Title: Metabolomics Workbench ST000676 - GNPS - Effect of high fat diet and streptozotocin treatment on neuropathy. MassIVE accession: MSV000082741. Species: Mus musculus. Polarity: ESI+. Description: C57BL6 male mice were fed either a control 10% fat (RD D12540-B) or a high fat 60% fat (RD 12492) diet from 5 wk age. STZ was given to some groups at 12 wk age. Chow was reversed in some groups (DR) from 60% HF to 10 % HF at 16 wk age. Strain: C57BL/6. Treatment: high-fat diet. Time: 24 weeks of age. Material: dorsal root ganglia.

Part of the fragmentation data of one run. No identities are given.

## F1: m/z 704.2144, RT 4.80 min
mz	rel. int.
167.0504	2
207.0348	6
223.0645	10
224.0621	4
266.9983	4
268.9929	3
281.0540	14
283.0473	6
284.3251	8
297.0882	10
317.1022	1
341.0197	4
342.0137	11
343.0112	7
343.0322	7
355.0709	2
356.0610	10
356.0810	1
357.0668	28
371.1019	1
371.1198	9
372.0939	4
372.1077	6
372.1160	3
373.1002	21
373.1213	6
430.0870	11
431.0744	13
431.0950	5
445.1136	4
445.1396	9
447.1095	18
447.1310	12
644.3215	2
704.2149	100

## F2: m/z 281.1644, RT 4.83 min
mz	rel. int.
149.0224	66
150.0265	83
151.0280	100
206.0889	9
207.0906	15
281.1668	27

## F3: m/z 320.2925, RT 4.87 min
mz	rel. int.
84.0800	2
115.0748	1
157.0951	3
237.1734	1
261.1217	3
285.1588	3
303.1379	4
303.1895	6
320.2944	100

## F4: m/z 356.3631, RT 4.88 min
mz	rel. int.
59.0621	100
280.2990	27
285.2897	5
285.3058	5
286.2999	30
298.3055	21
322.3141	7
338.3475	36
338.3790	71
339.3108	6
339.3462	67

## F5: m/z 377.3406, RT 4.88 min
mz	rel. int.
59.0632	1
84.0842	1
98.9816	1
111.0089	1
149.0201	2
160.9903	1
167.0338	2
191.1779	1
217.0523	4
256.9614	12
256.9821	1
261.0449	6
261.0656	1
317.0402	3
342.2968	1
342.3122	1
359.3539	1
360.3517	2
377.3426	100

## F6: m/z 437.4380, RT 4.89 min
mz	rel. int.
88.1110	14
95.0867	11
149.0242	22
150.0246	7
151.1526	7
167.0329	8
217.0524	17
235.0425	5
261.0424	26
276.1572	5
350.3402	13
375.2328	6
377.1279	100
377.2806	6
381.3049	6
392.2915	30
402.3367	5
419.3452	8
419.3972	6
420.3189	24
420.3407	12
420.3893	8
437.4330	73

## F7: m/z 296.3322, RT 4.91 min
mz	rel. int.
149.0225	100
205.0838	16
279.1569	18
296.3305	23

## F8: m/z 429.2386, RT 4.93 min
mz	rel. int.
59.0627	2
132.1373	3
187.1513	2
255.1198	1
300.3286	7
300.3494	4
353.3486	3
383.3295	6
393.4095	3
394.3367	3
411.3630	2
411.4283	1
412.3541	2
412.3969	5
429.2425	100

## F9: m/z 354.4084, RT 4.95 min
mz	rel. int.
71.0867	3
74.0632	4
85.0993	5
199.9639	3
266.2795	4
268.3040	9
270.2809	3
284.2948	59
296.3304	7
298.3140	6
312.3234	7
319.2705	2
336.3618	3
337.3058	4
337.3409	5
354.4050	100

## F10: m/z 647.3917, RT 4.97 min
mz	rel. int.
298.2947	1
298.3142	2
300.3253	5
300.3593	2
301.3168	2
301.3337	3
347.2454	1
348.3289	14
350.3488	3
368.4190	4
368.4387	1
369.4247	1
585.1555	2
587.4470	2
647.3965	100

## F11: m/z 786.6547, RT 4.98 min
mz	rel. int.
300.3262	39
375.2087	12
431.2704	21
487.3339	54
786.6536	100

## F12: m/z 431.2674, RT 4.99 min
mz	rel. int.
263.0830	34
300.3226	16
301.3319	21
319.1473	26
375.2076	89
414.3698	5
431.2710	100

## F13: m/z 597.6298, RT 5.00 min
mz	rel. int.
298.3107	100
300.3260	45
597.6255	29

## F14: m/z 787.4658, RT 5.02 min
mz	rel. int.
300.3263	67
301.3295	46
375.2073	18
376.2140	13
431.2669	27
432.2746	34
487.3341	67
488.3357	100
509.3182	33
787.4749	14

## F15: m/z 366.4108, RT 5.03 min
mz	rel. int.
88.1131	100
284.3320	10
366.4063	82

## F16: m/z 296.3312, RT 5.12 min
mz	rel. int.
149.0229	100
205.0835	16
279.1576	18
296.3302	48

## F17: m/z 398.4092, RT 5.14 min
mz	rel. int.
59.0630	14
59.0755	2
71.0845	2
88.1196	2
95.0869	1
114.0905	1
256.9588	2
261.2185	2
282.3239	2
293.2777	2
307.2593	1
310.3162	1
324.3261	1
324.3718	1
338.3545	2
340.3524	5
340.3691	7
342.3319	7
342.3710	4
357.2057	1
363.3823	3
366.3493	4
366.3939	3
366.4020	1
380.3489	3
380.3879	14
380.4361	12
381.2495	1
381.2867	2
381.3212	1
381.3413	3
381.3721	7
381.3916	3
381.4163	1
398.4135	100

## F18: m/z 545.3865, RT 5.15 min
mz	rel. int.
59.0623	8
88.1176	2
545.3812	100

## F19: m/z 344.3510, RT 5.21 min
mz	rel. int.
98.9851	7
174.9902	6
215.0265	7
233.0371	4
251.0039	5
251.0490	6
282.3117	6
282.3288	4
284.2917	5
303.1471	12
327.0061	18
327.0790	100
327.2267	8
327.3387	7
344.3523	49

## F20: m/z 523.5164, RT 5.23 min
mz	rel. int.
88.1156	2
132.1405	1
133.1448	2
210.1877	3
245.0818	2
312.3327	2
336.3556	3
423.2963	1
462.5079	2
463.2914	4
463.3370	2
464.4086	1
465.2286	2
465.4403	5
467.2950	3
478.4825	2
505.5107	16
505.5343	2
506.2939	2
506.3169	2
506.4598	2
506.4757	1
506.5004	2
521.8422	2
523.5164	100

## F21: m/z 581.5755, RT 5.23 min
mz	rel. int.
59.0655	10
100.0400	7
191.1604	10
208.1708	4
301.1427	17
302.1520	23
303.1515	13
505.5041	23
505.5347	8
506.5110	12
523.4443	9
523.4916	11
523.5213	100
534.5612	5
536.4185	24
563.5538	11
564.4226	50
581.5680	8

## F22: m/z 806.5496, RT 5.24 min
mz	rel. int.
184.0746	8
207.9921	2
262.2502	5
368.3903	2
414.2705	4
416.2888	2
495.4952	3
528.5242	4
546.5253	7
603.5437	4
621.5099	3
621.5341	1
621.5552	7
665.4516	2
665.5234	6
708.5770	37
719.4554	3
724.5171	2
724.5532	4
724.5817	2
726.4992	9
726.5282	5
726.5565	3
726.5923	11
726.6230	2
748.5239	5
806.5585	100

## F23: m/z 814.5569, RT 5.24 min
mz	rel. int.
184.0762	10
269.2151	6
312.3707	7
337.2881	4
339.2916	100
339.3317	4
361.2740	85
537.5071	5
625.5180	16
629.5701	9
664.4543	6
671.4820	4
671.5171	4
779.4949	6
779.5297	6
779.5524	6
796.6254	13
797.4756	5
797.5263	56
797.5694	20
814.5497	88

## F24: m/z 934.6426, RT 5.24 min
mz	rel. int.
415.1731	5
471.2345	6
527.2981	11
563.2214	2
581.2394	6
583.3629	2
619.2901	2
637.3013	9
639.4227	2
675.3394	2
675.3618	4
693.3595	12
731.4145	9
749.4226	23
787.4875	2
805.4889	6
843.5364	2
861.5329	1
861.5630	2
899.6014	2
934.6406	100

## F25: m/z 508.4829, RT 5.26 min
mz	rel. int.
59.0631	10
88.1135	3
118.0400	1
118.1204	4
236.0246	1
282.3114	2
312.3194	1
312.3655	8
432.4166	3
435.2447	2
450.4232	5
508.4829	100

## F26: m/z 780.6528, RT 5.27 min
mz	rel. int.
184.0710	11
185.0762	5
262.0527	9
312.3586	14
390.3729	10
413.2644	100
621.5773	8
664.4489	8
721.4865	4
762.6537	8

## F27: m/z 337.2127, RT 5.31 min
mz	rel. int.
59.0627	100
319.3442	5
337.2108	66

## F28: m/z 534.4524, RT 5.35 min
mz	rel. int.
88.1136	29
185.1547	3
256.3010	13
307.0977	4
307.1150	14
312.3550	31
363.1778	24
397.0551	10
419.2296	27
427.0783	3
427.1078	18
475.3042	17
475.4000	5
476.4346	13
498.2442	5
517.3366	37
517.3668	8
534.4521	100

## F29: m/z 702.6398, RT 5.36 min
mz	rel. int.
184.0731	18
312.3625	100

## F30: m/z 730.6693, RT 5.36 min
mz	rel. int.
149.0212	8
167.0323	4
312.3625	80
340.3932	100
391.2826	28
